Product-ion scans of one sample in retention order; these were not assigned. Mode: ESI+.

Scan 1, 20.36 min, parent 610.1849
'149.0453': 1412
'221.0850': 3137
'239.0957': 881
'266.9998': 1169
'281.0520': 2054
'285.0106': 2130
'299.0626': 1277
'355.0708': 10000
'400.9857': 1516
'415.0380': 1006

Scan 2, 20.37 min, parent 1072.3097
'355.0453': 2859
'371.2030': 2720
'445.1917': 2705
'503.2053': 3030
'519.1769': 1659
'799.2416': 2297
'942.9472': 1312
'1028.0544': 1696
'1036.1038': 7100
'1037.1566': 10000

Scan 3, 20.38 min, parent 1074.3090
'355.1149': 2296
'372.0024': 3354
'429.2564': 2639
'430.2449': 5410
'431.8028': 4534
'503.2438': 6660
'1016.1898': 3557
'1039.1532': 10000
'1040.7843': 2620
'1056.6176': 3828

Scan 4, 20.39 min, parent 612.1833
'149.0453': 2003
'221.0849': 3420
'223.0812': 1433
'281.0520': 1709
'285.0104': 1920
'287.0074': 1368
'355.0706': 6274
'356.0716': 3757
'357.0685': 10000
'402.9834': 2045

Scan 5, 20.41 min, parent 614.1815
'149.0453': 1530
'221.0850': 2266
'223.0816': 2903
'283.0492': 1599
'287.0072': 2015
'355.0705': 1976
'356.0714': 2517
'357.0688': 10000
'358.0688': 4197
'359.0667': 6265

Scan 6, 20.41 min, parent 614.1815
'355.1805': 1825
'356.1489': 2493
'357.1040': 10000
'358.1104': 4570
'359.0944': 6841
'373.1207': 530
'581.1701': 1187
'597.3750': 778

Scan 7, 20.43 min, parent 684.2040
'147.0659': 2786
'149.0453': 8823
'221.0849': 10000
'225.0437': 2935
'239.0953': 2917
'341.0183': 3977
'355.0710': 3403
'359.0295': 2725
'400.9854': 7412
'475.0051': 4241

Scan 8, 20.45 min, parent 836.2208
'787.3203': 824
'801.3340': 892
'803.3358': 770
'819.1121': 10000

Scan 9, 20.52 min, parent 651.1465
'147.0659': 2196
'149.0453': 7373
'221.0849': 10000
'225.0439': 2429
'239.0953': 3093
'341.0190': 3354
'355.0704': 2910
'359.0296': 2441
'400.9856': 6558
'475.0047': 3176

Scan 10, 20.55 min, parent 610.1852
'149.0453': 1405
'221.0850': 3132
'239.0957': 889
'266.9998': 1171
'281.0520': 2115
'285.0106': 2174
'299.0625': 1322
'355.0708': 10000
'400.9857': 1587
'415.0379': 995

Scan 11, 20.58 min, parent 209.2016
'124.1390': 1966
'138.1491': 631
'139.1633': 4941
'149.1230': 5615
'151.1961': 1538
'152.1729': 4606
'163.0810': 1122
'167.0765': 4138
'167.8459': 572
'191.0860': 10000

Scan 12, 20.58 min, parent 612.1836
'149.0452': 1998
'221.0849': 3618
'223.0813': 1488
'281.0521': 1594
'285.0104': 1860
'287.0075': 1458
'355.0709': 6045
'356.0713': 3413
'357.0686': 10000
'402.9838': 1921

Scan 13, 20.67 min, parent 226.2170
'86.1166': 8461
'100.1050': 9406
'123.1272': 2187
'150.1923': 3261
'166.1167': 8185
'167.1746': 10000
'168.1535': 2405
'180.1732': 769
'208.1605': 4494
'209.1829': 2039

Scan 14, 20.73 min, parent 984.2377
'787.1477': 924
'845.1197': 476
'861.2588': 521
'877.0566': 4670
'933.2164': 1959
'947.9906': 642
'949.1680': 10000
'966.4043': 581

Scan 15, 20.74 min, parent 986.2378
'789.1954': 740
'847.0433': 424
'863.1691': 549
'877.4943': 603
'878.5677': 1285
'879.1746': 3569
'935.1524': 2668
'949.6002': 408
'951.0715': 10000
'969.0853': 771

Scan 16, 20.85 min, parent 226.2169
'123.1632': 1565
'127.1425': 604
'141.1302': 7009
'165.1724': 688
'166.1643': 9745
'167.1748': 10000
'169.2088': 1464
'180.2056': 855
'184.2237': 856
'208.1285': 4506

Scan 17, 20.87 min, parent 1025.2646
'937.0914': 5791
'939.6852': 4004
'940.6276': 5338
'965.8357': 4511
'966.8638': 3417
'967.9596': 4434
'981.4218': 4597
'988.7506': 3543
'1006.9045': 8835
'1008.0262': 10000

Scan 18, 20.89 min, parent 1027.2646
'877.3950': 4108
'939.0549': 4856
'942.0673': 10000
'965.3622': 4678
'967.9405': 4600
'969.3436': 5207
'983.1342': 6782
'991.4370': 3693
'1008.9442': 4968
'1010.0762': 7473

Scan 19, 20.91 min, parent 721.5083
'545.5514': 731
'561.2659': 618
'591.3035': 615
'636.2585': 729
'639.4016': 675
'649.2716': 536
'663.4733': 677
'703.6000': 1543
'704.5840': 654
'721.5177': 10000

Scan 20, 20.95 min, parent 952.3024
'149.0453': 1680
'225.0456': 1532
'266.9982': 1777
'281.0518': 3542
'285.0098': 3726
'299.0635': 2512
'341.0184': 5073
'355.0704': 10000
'359.0288': 3555
'429.0935': 1721

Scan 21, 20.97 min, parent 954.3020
'355.0491': 1863
'356.0211': 720
'357.0735': 1004
'429.0995': 2708
'430.1073': 1571
'431.0912': 2578
'505.0910': 539
'653.2291': 540
'889.7919': 569
'891.1226': 10000

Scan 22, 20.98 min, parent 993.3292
'546.2399': 999
'905.2061': 2473
'908.2806': 2623
'930.3235': 1540
'932.6532': 2401
'933.6509': 1296
'949.5464': 1824
'974.4561': 1032
'975.8064': 10000
'976.7993': 5456

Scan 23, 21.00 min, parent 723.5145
'593.3485': 585
'607.5295': 767
'637.7513': 632
'649.2837': 782
'663.4077': 7085
'664.4590': 9608
'665.3001': 679
'691.5358': 530
'705.4540': 10000
'706.5682': 8004

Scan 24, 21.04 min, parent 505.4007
'283.0663': 1478
'417.1920': 1825
'419.9447': 1676
'421.1151': 1985
'445.2274': 5825
'447.1892': 2890
'469.3961': 2127
'487.3337': 9123
'488.2955': 2991
'497.0273': 10000

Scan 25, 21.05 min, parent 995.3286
'891.0378': 3830
'907.0929': 10000
'908.1224': 2246
'909.2678': 2533
'910.4233': 2509
'934.7545': 2021
'937.3474': 2003
'966.1285': 2147
'977.7130': 5588
'980.9789': 1902

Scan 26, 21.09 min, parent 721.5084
'407.3731': 3938
'423.2374': 3595
'533.3691': 3229
'661.3488': 5896
'663.4036': 8543
'665.5805': 3529
'675.5859': 3277
'677.2767': 3703
'702.6151': 3560
'703.6381': 10000

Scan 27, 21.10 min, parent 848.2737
'149.0455': 1149
'223.0640': 1322
'225.0439': 877
'266.9998': 1937
'281.0520': 3254
'285.0106': 3728
'299.0624': 2061
'341.0189': 3950
'355.0710': 10000
'359.0296': 2756

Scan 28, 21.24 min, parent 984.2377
'787.1154': 2555
'834.3481': 979
'877.0245': 10000
'899.3420': 1158
'924.4950': 1025
'948.0840': 1104
'949.2461': 1277
'966.1113': 2575
'967.0552': 4570
'968.1010': 1167

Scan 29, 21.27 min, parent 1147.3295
'355.0698': 2029
'356.0555': 1426
'429.1808': 2593
'430.1246': 793
'431.1749': 1085
'503.1129': 1842
'504.1177': 821
'505.2126': 1309
'1112.3159': 2439
'1113.2748': 10000

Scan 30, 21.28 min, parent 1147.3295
'355.1677': 2166
'356.1579': 1061
'429.0291': 3750
'430.0063': 1541
'445.1675': 607
'504.1755': 873
'651.1520': 643
'1096.2407': 1249
'1111.5786': 4207
'1112.3549': 10000

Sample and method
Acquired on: LTQ Velos ETD
Run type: blank
Method: lipidomics LC-MS/MS positive mode
Study: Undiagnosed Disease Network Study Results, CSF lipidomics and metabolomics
